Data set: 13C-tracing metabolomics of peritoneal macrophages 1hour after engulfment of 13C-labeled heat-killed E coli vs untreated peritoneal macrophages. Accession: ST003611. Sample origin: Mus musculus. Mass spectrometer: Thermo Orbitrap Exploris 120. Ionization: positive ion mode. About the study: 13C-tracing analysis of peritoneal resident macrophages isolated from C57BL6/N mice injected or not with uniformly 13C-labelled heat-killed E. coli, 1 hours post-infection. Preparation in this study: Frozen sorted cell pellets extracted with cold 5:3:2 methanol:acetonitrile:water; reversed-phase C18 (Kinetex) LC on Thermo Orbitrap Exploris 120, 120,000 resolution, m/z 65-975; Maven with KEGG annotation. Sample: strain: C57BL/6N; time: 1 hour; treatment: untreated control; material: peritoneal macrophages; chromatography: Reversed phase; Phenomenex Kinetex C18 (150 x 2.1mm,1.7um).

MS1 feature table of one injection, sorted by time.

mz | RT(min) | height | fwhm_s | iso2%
241.216 | 2.02 | 7.9e4 | 6 | -
199.130 | 2.02 | 7.1e4 | 1 | -
401.762 | 2.02 | 7.0e4 | 10 | -
885.549 | 2.02 | 6.0e4 | 4 | -
155.994 | 2.02 | 5.8e4 | 3 | -
261.110 | 2.03 | 1.6e5 | 2 | -
399.343 | 2.03 | 1.2e5 | 9 | -
415.261 | 2.03 | 7.8e4 | 5 | -
815.563 | 2.03 | 7.1e4 | 7 | -
811.669 | 2.03 | 3.0e5 | 16 | -
394.338 | 2.03 | 1.5e5 | 8 | -
242.284 | 2.03 | 1.5e5 | 3 | -
763.603 | 2.03 | 1.3e5 | 8 | -
408.349 | 2.03 | 1.2e5 | 7 | -
739.640 | 2.03 | 1.2e5 | 19 | -
775.548 | 2.03 | 6.3e4 | 10 | -
199.180 | 2.03 | 5.9e4 | 3 | -
783.573 | 2.04 | 8.9e5 | 24 | -
258.279 | 2.04 | 6.7e5 | 2 | -
480.309 | 2.04 | 4.1e5 | 5 | -
706.596 | 2.04 | 3.7e5 | 13 | -
184.073 | 2.04 | 2.9e5 | 16 | -
342.278 | 2.04 | 2.4e5 | 10 | -
342.373 | 2.04 | 1.6e5 | 4 | -
500.380 | 2.04 | 1.5e5 | 2 | -
505.335 | 2.04 | 1.2e5 | 2 | -
836.670 | 2.04 | 1.0e5 | 8 | -
594.377 | 2.04 | 1.0e5 | 3 | -
90.008 | 2.04 | 8.5e4 | 2 | -
247.227 | 2.04 | 8.5e4 | 2 | -
749.619 | 2.04 | 7.4e4 | 11 | -
152.071 | 2.04 | 7.3e4 | 1 | -
193.159 | 2.04 | 7.1e4 | 1 | -
187.169 | 2.04 | 5.8e4 | 2 | -
398.327 | 2.04 | 9.6e5 | 2 | -
302.305 | 2.04 | 8.3e5 | 2 | -
250.178 | 2.04 | 4.4e5 | 2 | -
442.353 | 2.04 | 3.1e5 | 2 | -
78.287 | 2.04 | 2.3e5 | 19 | -
294.240 | 2.04 | 1.2e5 | 1 | -
225.185 | 2.04 | 1.1e5 | 10 | -
760.642 | 2.04 | 6.3e4 | 3 | -
710.513 | 2.04 | 6.0e4 | 6 | -
191.164 | 2.05 | 2.4e5 | 2 | -
725.532 | 2.05 | 2.1e5 | 15 | -
299.306 | 2.05 | 1.5e5 | 1 | -
734.624 | 2.05 | 8.9e4 | 12 | -
703.615 | 2.05 | 8.0e4 | 3 | -
223.169 | 2.05 | 7.3e4 | 5 | -
133.101 | 2.05 | 6.3e4 | 1 | -
344.289 | 2.05 | 5.0e5 | 16 | -
223.064 | 2.05 | 3.2e5 | 2 | -
255.159 | 2.05 | 2.9e5 | 2 | -
799.669 | 2.05 | 2.4e5 | 16 | -
336.278 | 2.05 | 2.1e5 | 12 | -
350.294 | 2.05 | 1.9e5 | 8 | -
256.300 | 2.05 | 1.7e5 | 1 | -
730.539 | 2.05 | 1.6e5 | 20 | -
718.595 | 2.05 | 1.5e5 | 11 | -
173.154 | 2.05 | 8.7e4 | 2 | -
789.675 | 2.05 | 8.3e4 | 14 | -
139.112 | 2.05 | 7.5e4 | 5 | -
564.366 | 2.05 | 6.8e4 | 3 | -
237.149 | 2.05 | 6.7e4 | 2 | -
448.342 | 2.06 | 5.5e5 | 2 | -
526.293 | 2.06 | 2.2e5 | 2 | -
703.544 | 2.06 | 2.1e5 | 4 | -
135.081 | 2.06 | 1.3e5 | 2 | -
479.225 | 2.06 | 1.2e5 | 2 | -
737.580 | 2.06 | 8.9e4 | 4 | -
227.125 | 2.06 | 7.9e4 | 1 | -
408.258 | 2.06 | 5.9e4 | 4 | -
221.074 | 2.06 | 5.8e4 | 1 | -
814.688 | 2.06 | 1.2e6 | 18 | -
300.290 | 2.06 | 7.3e5 | 2 | 20
424.342 | 2.06 | 7.1e5 | 2 | -
386.327 | 2.06 | 2.5e5 | 2 | -
357.301 | 2.06 | 2.0e5 | 11 | -
171.138 | 2.06 | 1.7e5 | 5 | -
786.656 | 2.06 | 1.4e5 | 16 | -
195.174 | 2.06 | 7.6e4 | 1 | -
207.135 | 2.06 | 6.5e4 | 2 | -
279.093 | 2.07 | 9.8e5 | 2 | -
731.607 | 2.07 | 4.3e5 | 15 | -
301.075 | 2.07 | 3.4e5 | 2 | -
718.539 | 2.07 | 2.8e5 | 19 | -
812.673 | 2.07 | 1.8e5 | 15 | -
185.154 | 2.07 | 1.4e5 | 2 | -
177.164 | 2.07 | 9.4e4 | 1 | -
211.132 | 2.07 | 9.3e4 | 2 | -
109.065 | 2.07 | 7.5e4 | 1 | -
420.258 | 2.07 | 6.4e4 | 2 | -
313.237 | 2.07 | 1.2e6 | 2 | -
151.075 | 2.07 | 8.9e5 | 2 | -
398.340 | 2.07 | 7.0e5 | 15 | -
203.201 | 2.07 | 4.7e5 | 2 | -
298.347 | 2.07 | 4.4e5 | 1 | -
720.591 | 2.07 | 3.2e5 | 16 | -
385.333 | 2.07 | 2.7e5 | 12 | -
330.337 | 2.07 | 2.3e5 | 1 | -
215.164 | 2.07 | 2.0e5 | 2 | -
277.216 | 2.07 | 1.8e5 | 1 | -
185.190 | 2.07 | 1.6e5 | 2 | -
763.603 | 2.07 | 1.5e5 | 6 | -
175.112 | 2.07 | 1.4e5 | 1 | -
816.703 | 2.07 | 1.2e5 | 17 | -
213.600 | 2.07 | 1.1e5 | 1 | -
488.311 | 2.07 | 9.9e4 | 3 | -
185.117 | 2.07 | 8.9e4 | 2 | -
123.080 | 2.07 | 7.9e4 | 6 | -
727.567 | 2.07 | 6.5e4 | 11 | -
822.637 | 2.07 | 6.2e4 | 5 | -
183.138 | 2.07 | 5.8e4 | 2 | -
352.291 | 2.07 | 1.1e6 | 17 | -
407.346 | 2.07 | 7.2e5 | 14 | -
192.138 | 2.07 | 2.4e5 | 2 | -
748.576 | 2.07 | 2.1e5 | 16 | -
818.607 | 2.07 | 2.0e5 | 19 | -
790.623 | 2.07 | 1.5e5 | 17 | -
165.091 | 2.07 | 1.3e5 | 1 | -
678.507 | 2.07 | 1.2e5 | 13 | -
210.185 | 2.07 | 1.2e5 | 1 | -
181.122 | 2.07 | 9.9e4 | 3 | -
375.212 | 2.07 | 8.9e4 | 1 | -
385.167 | 2.07 | 8.3e4 | 1 | -
157.122 | 2.07 | 7.1e4 | 1 | -
731.578 | 2.07 | 6.8e4 | 6 | -
79.029 | 2.07 | 6.2e4 | 3 | -
755.576 | 2.07 | 6.1e4 | 3 | -
87.401 | 2.07 | 5.7e4 | 6 | -
788.618 | 2.08 | 1.0e6 | 22 | -
415.212 | 2.08 | 7.6e5 | 2 | -
720.555 | 2.08 | 5.5e5 | 17 | -
480.345 | 2.08 | 3.4e5 | 2 | -
260.168 | 2.08 | 2.1e5 | 3 | -
608.393 | 2.08 | 1.5e5 | 4 | -
84.398 | 2.08 | 1.5e5 | 16 | -
774.625 | 2.08 | 1.4e5 | 15 | -
243.196 | 2.08 | 1.2e5 | 2 | -
735.627 | 2.08 | 1.1e5 | 17 | -
350.795 | 2.08 | 1.1e5 | 7 | -
81.619 | 2.08 | 1.0e5 | 17 | -
86.953 | 2.08 | 7.7e4 | 13 | -
810.528 | 2.08 | 7.0e4 | 4 | -
528.411 | 2.08 | 6.7e4 | 1 | -
703.615 | 2.08 | 6.5e4 | 2 | -
286.310 | 2.08 | 9.2e5 | 2 | -
815.693 | 2.08 | 3.7e5 | 16 | -
703.544 | 2.08 | 2.6e5 | 6 | -
255.232 | 2.08 | 2.1e5 | 3 | -
732.609 | 2.08 | 2.0e5 | 14 | -
341.353 | 2.08 | 1.8e5 | 2 | -
773.625 | 2.08 | 1.6e5 | 16 | -
429.399 | 2.08 | 1.6e5 | 1 | -
450.358 | 2.08 | 1.3e5 | 2 | -
90.410 | 2.08 | 1.0e5 | 15 | -
731.542 | 2.08 | 9.3e4 | 13 | -
111.117 | 2.08 | 8.5e4 | 2 | -
383.243 | 2.08 | 8.3e4 | 1 | -
792.553 | 2.08 | 8.2e4 | 4 | -
620.393 | 2.08 | 7.8e4 | 2 | -
771.609 | 2.08 | 7.4e4 | 5 | -
787.669 | 2.09 | 5.8e5 | 16 | -
423.236 | 2.09 | 1.6e5 | 2 | -
740.644 | 2.09 | 1.5e5 | 19 | -
357.803 | 2.09 | 1.0e5 | 7 | -
445.314 | 2.09 | 1.0e5 | 4 | -
323.183 | 2.09 | 8.9e4 | 1 | -
558.421 | 2.09 | 8.2e4 | 2 | -
418.280 | 2.09 | 8.1e4 | 1 | -
90.008 | 2.09 | 7.8e4 | 4 | -
89.843 | 2.09 | 6.9e4 | 11 | -
225.196 | 2.09 | 2.7e5 | 2 | -
239.162 | 2.09 | 1.9e5 | 2 | -
225.149 | 2.09 | 1.5e5 | 2 | -
279.157 | 2.09 | 1.2e5 | 3 | -
778.539 | 2.09 | 8.8e4 | 11 | -
520.509 | 2.09 | 6.3e4 | 2 | -
311.185 | 2.10 | 5.6e5 | 2 | -
444.368 | 2.10 | 2.8e5 | 2 | -
770.607 | 2.10 | 1.5e5 | 17 | -
333.167 | 2.10 | 1.4e5 | 2 | -
403.139 | 2.10 | 8.6e4 | 1 | -
247.227 | 2.10 | 8.3e4 | 1 | -
402.358 | 2.10 | 1.2e6 | 1 | -
327.008 | 2.10 | 7.2e5 | 2 | -
329.005 | 2.10 | 6.6e5 | 2 | -
416.396 | 2.10 | 5.6e5 | 1 | -
331.002 | 2.10 | 2.2e5 | 2 | -
414.389 | 2.10 | 2.2e5 | 1 | -
738.637 | 2.10 | 1.5e5 | 18 | -
163.098 | 2.10 | 1.2e5 | 2 | -
351.283 | 2.10 | 1.0e5 | 10 | -
299.183 | 2.10 | 9.7e4 | 2 | -
616.177 | 2.10 | 9.6e4 | 6 | -
779.578 | 2.10 | 9.1e4 | 3 | -
809.652 | 2.10 | 8.7e4 | 8 | -
391.333 | 2.10 | 8.1e4 | 9 | -
179.093 | 2.10 | 7.0e4 | 2 | -
746.606 | 2.11 | 1.0e6 | 21 | 21
747.574 | 2.11 | 7.2e5 | 18 | -
126.103 | 2.11 | 4.9e5 | 3 | -
128.118 | 2.11 | 4.8e5 | 2 | -
773.589 | 2.11 | 3.3e5 | 20 | -
792.591 | 2.11 | 3.1e5 | 17 | -
102.092 | 2.11 | 2.9e5 | 4 | -
785.653 | 2.11 | 2.6e5 | 15 | -
812.617 | 2.11 | 2.2e5 | 20 | -
84.510 | 2.11 | 1.9e5 | 22 | -
819.610 | 2.11 | 1.2e5 | 15 | -
776.639 | 2.11 | 1.1e5 | 18 | -
88.509 | 2.11 | 7.7e4 | 2 | -
84.621 | 2.11 | 7.7e4 | 21 | -
209.154 | 2.11 | 4.8e5 | 2 | -
736.577 | 2.11 | 2.6e5 | 17 | -
766.575 | 2.11 | 2.3e5 | 22 | -
721.595 | 2.11 | 1.6e5 | 14 | -
593.406 | 2.11 | 1.5e5 | 2 | -
199.181 | 2.11 | 1.5e5 | 2 | -
595.883 | 2.11 | 1.5e5 | 1 | -
737.634 | 2.11 | 1.3e5 | 18 | -
800.673 | 2.11 | 1.3e5 | 18 | -
743.542 | 2.11 | 8.5e4 | 8 | -
742.651 | 2.11 | 8.5e4 | 8 | -
793.559 | 2.11 | 7.3e4 | 2 | -
519.139 | 2.11 | 6.8e4 | 1 | -
335.219 | 2.11 | 6.6e4 | 2 | -
571.393 | 2.11 | 2.6e5 | 2 | -
536.166 | 2.11 | 2.1e5 | 19 | -
151.112 | 2.11 | 2.0e5 | 2 | -
576.348 | 2.11 | 1.3e5 | 1 | -
82.053 | 2.11 | 8.8e4 | 5 | -
335.306 | 2.11 | 8.3e4 | 8 | -
690.543 | 2.11 | 7.0e4 | 5 | -
551.857 | 2.12 | 5.3e5 | 2 | -
370.368 | 2.12 | 4.1e5 | 1 | -
255.582 | 2.12 | 3.5e5 | 2 | -
135.081 | 2.12 | 3.4e5 | 2 | -
235.133 | 2.12 | 3.1e5 | 2 | -
573.870 | 2.12 | 2.9e5 | 2 | -
295.118 | 2.12 | 2.7e5 | 2 | -
177.127 | 2.12 | 2.5e5 | 2 | -
299.149 | 2.12 | 2.4e5 | 2 | -
235.069 | 2.12 | 2.3e5 | 1 | -
531.275 | 2.12 | 1.8e5 | 1 | -
177.055 | 2.12 | 1.7e5 | 1 | -
772.526 | 2.12 | 1.4e5 | 4 | -
165.076 | 2.12 | 1.4e5 | 2 | -
149.023 | 2.12 | 1.3e5 | 1 | -
745.593 | 2.12 | 1.1e5 | 13 | -
484.385 | 2.12 | 1.0e5 | 4 | -
249.206 | 2.12 | 8.2e4 | 1 | -
722.561 | 2.12 | 7.0e4 | 8 | -
851.398 | 2.12 | 1.1e6 | 2 | 17
453.168 | 2.12 | 1.1e6 | 2 | -
846.443 | 2.12 | 8.6e5 | 1 | -
529.844 | 2.12 | 8.5e5 | 2 | -
281.138 | 2.12 | 7.6e5 | 2 | -
549.380 | 2.12 | 4.3e5 | 2 | -
532.322 | 2.12 | 3.6e5 | 2 | -
867.372 | 2.12 | 3.5e5 | 1 | -
372.347 | 2.12 | 3.3e5 | 1 | -
772.621 | 2.12 | 3.3e5 | 20 | -
397.201 | 2.12 | 3.0e5 | 2 | -
119.085 | 2.12 | 2.6e5 | 2 | -
428.374 | 2.12 | 2.4e5 | 2 | -
271.188 | 2.12 | 2.3e5 | 2 | -
554.335 | 2.12 | 1.9e5 | 1 | -
719.579 | 2.12 | 1.7e5 | 15 | -
385.346 | 2.12 | 1.3e5 | 6 | -
276.096 | 2.12 | 1.2e5 | 1 | -
279.232 | 2.12 | 1.1e5 | 19 | -
103.803 | 2.12 | 7.6e4 | 1 | -
253.216 | 2.12 | 7.1e4 | 8 | -
371.327 | 2.13 | 1.2e6 | 2 | -
295.190 | 2.13 | 1.0e6 | 2 | -
527.367 | 2.13 | 7.1e5 | 2 | -
510.309 | 2.13 | 5.0e5 | 2 | -
367.336 | 2.13 | 1.5e5 | 7 | -
730.576 | 2.13 | 1.4e5 | 16 | -
120.056 | 2.13 | 1.1e5 | 2 | -
406.338 | 2.13 | 1.1e5 | 4 | -
255.196 | 2.13 | 1.0e5 | 2 | -
505.353 | 2.13 | 1.1e6 | 2 | -
172.170 | 2.13 | 4.1e5 | 2 | -
472.269 | 2.13 | 1.6e5 | 1 | -
719.543 | 2.13 | 1.3e5 | 18 | -
393.308 | 2.13 | 1.1e5 | 1 | -
815.636 | 2.13 | 8.8e4 | 17 | -
773.529 | 2.13 | 8.2e4 | 3 | -
277.177 | 2.13 | 6.9e4 | 2 | -
488.295 | 2.14 | 7.7e5 | 2 | -
329.270 | 2.14 | 1.4e5 | 10 | -
750.624 | 2.14 | 1.4e5 | 15 | -
767.578 | 2.14 | 1.2e5 | 24 | -
692.559 | 2.14 | 1.2e5 | 16 | -
774.636 | 2.14 | 9.7e4 | 14 | -
268.264 | 2.14 | 7.7e4 | 1 | -
341.251 | 2.14 | 6.8e4 | 10 | -
703.616 | 2.14 | 6.8e4 | 3 | -
772.586 | 2.14 | 6.7e5 | 18 | -
789.621 | 2.14 | 5.4e5 | 19 | -
794.606 | 2.14 | 5.2e5 | 20 | -
201.185 | 2.14 | 4.8e5 | 3 | -
904.621 | 2.14 | 3.5e5 | 2 | -
398.363 | 2.14 | 3.3e5 | 1 | -
718.575 | 2.14 | 2.9e5 | 21 | -
909.576 | 2.14 | 2.4e5 | 1 | -
452.814 | 2.14 | 1.3e5 | 1 | -
736.630 | 2.14 | 1.2e5 | 18 | -
407.756 | 2.14 | 7.3e4 | 3 | -
373.295 | 2.15 | 8.9e5 | 2 | -
809.589 | 2.15 | 8.7e5 | 19 | -
391.305 | 2.15 | 7.2e5 | 1 | -
865.550 | 2.15 | 5.5e5 | 2 | -
414.358 | 2.15 | 3.7e5 | 1 | -
84.286 | 2.15 | 3.5e5 | 17 | -
183.174 | 2.15 | 2.3e5 | 3 | -
836.616 | 2.15 | 1.8e5 | 20 | -
674.512 | 2.15 | 1.5e5 | 18 | -
583.382 | 2.15 | 1.4e5 | 1 | -
416.373 | 2.15 | 1.3e5 | 1 | -
475.343 | 2.15 | 1.3e5 | 1 | -
704.561 | 2.15 | 1.3e5 | 11 | -
87.177 | 2.15 | 1.3e5 | 18 | -
578.427 | 2.15 | 1.3e5 | 2 | -
627.408 | 2.15 | 1.1e5 | 1 | -
381.330 | 2.15 | 9.1e4 | 14 | -
430.801 | 2.15 | 9.0e4 | 1 | -
622.453 | 2.15 | 8.9e4 | 1 | -
534.401 | 2.15 | 8.1e4 | 4 | -
621.419 | 2.15 | 7.0e4 | 1 | -
87.401 | 2.15 | 5.9e4 | 2 | -
821.524 | 2.15 | 1.1e6 | 2 | 13
860.594 | 2.15 | 7.4e5 | 2 | 13
768.590 | 2.15 | 5.8e5 | 21 | -
110.522 | 2.15 | 3.5e5 | 4 | -
355.284 | 2.15 | 3.2e5 | 2 | -
304.300 | 2.15 | 2.8e5 | 2 | -
137.133 | 2.15 | 2.2e5 | 2 | -
459.280 | 2.15 | 2.0e5 | 2 | -
814.635 | 2.15 | 1.7e5 | 12 | -
774.599 | 2.15 | 1.7e5 | 18 | -
408.332 | 2.15 | 1.3e5 | 4 | -
539.356 | 2.15 | 1.2e5 | 2 | -
700.528 | 2.15 | 1.2e5 | 19 | -
165.164 | 2.15 | 9.6e4 | 2 | -
503.307 | 2.15 | 9.0e4 | 2 | -
503.356 | 2.15 | 8.5e4 | 4 | -
820.585 | 2.15 | 8.3e4 | 2 | -
417.301 | 2.16 | 1.2e6 | 2 | -
250.119 | 2.16 | 2.5e5 | 1 | -
343.267 | 2.16 | 1.7e5 | 6 | -
820.622 | 2.16 | 1.5e5 | 15 | -
408.787 | 2.16 | 1.3e5 | 1 | -
454.374 | 2.16 | 1.3e5 | 4 | -
813.621 | 2.16 | 1.3e5 | 17 | -
411.265 | 2.16 | 1.1e5 | 1 | -
498.400 | 2.16 | 9.8e4 | 4 | -
305.172 | 2.16 | 9.4e4 | 1 | -
537.166 | 2.16 | 8.9e4 | 11 | -
153.127 | 2.16 | 8.4e4 | 3 | -
400.243 | 2.16 | 1.2e6 | 2 | -
787.605 | 2.16 | 7.5e5 | 21 | -
163.098 | 2.16 | 3.5e5 | 3 | -
395.288 | 2.16 | 3.5e5 | 2 | -
375.752 | 2.16 | 3.1e5 | 2 | -
757.557 | 2.16 | 2.5e5 | 21 | -
85.839 | 2.16 | 1.5e5 | 1 | -
440.410 | 2.16 | 1.4e5 | 1 | -
800.574 | 2.16 | 1.1e5 | 1 | -
747.536 | 2.16 | 1.1e5 | 3 | -
304.617 | 2.16 | 1.1e5 | 1 | -
86.389 | 2.16 | 8.8e4 | 1 | -
732.589 | 2.16 | 8.5e4 | 9 | -
349.295 | 2.16 | 7.4e4 | 2 | -
309.326 | 2.16 | 1.1e6 | 2 | -
378.230 | 2.16 | 7.0e5 | 2 | -
371.228 | 2.16 | 5.8e5 | 3 | -
358.368 | 2.16 | 3.7e5 | 2 | -
415.254 | 2.16 | 3.0e5 | 3 | -
80.947 | 2.16 | 2.2e5 | 2 | -
81.497 | 2.16 | 1.9e5 | 2 | -
415.303 | 2.16 | 1.5e5 | 5 | -
410.348 | 2.16 | 1.4e5 | 3 | -
256.227 | 2.16 | 1.4e5 | 1 | -
191.107 | 2.16 | 1.0e5 | 1 | -
717.622 | 2.16 | 7.1e4 | 2 | -
327.201 | 2.17 | 9.5e5 | 3 | -
762.593 | 2.17 | 5.0e5 | 17 | -
76.055 | 2.17 | 3.4e5 | 2 | -
712.521 | 2.17 | 3.4e5 | 2 | -
76.605 | 2.17 | 3.3e5 | 2 | -
804.553 | 2.17 | 2.9e5 | 19 | -
459.329 | 2.17 | 2.0e5 | 5 | -
212.201 | 2.17 | 1.6e5 | 1 | -
371.277 | 2.17 | 1.5e5 | 3 | -
705.418 | 2.17 | 1.3e5 | 1 | -
705.527 | 2.17 | 1.2e5 | 10 | -
667.463 | 2.17 | 1.1e5 | 1 | -
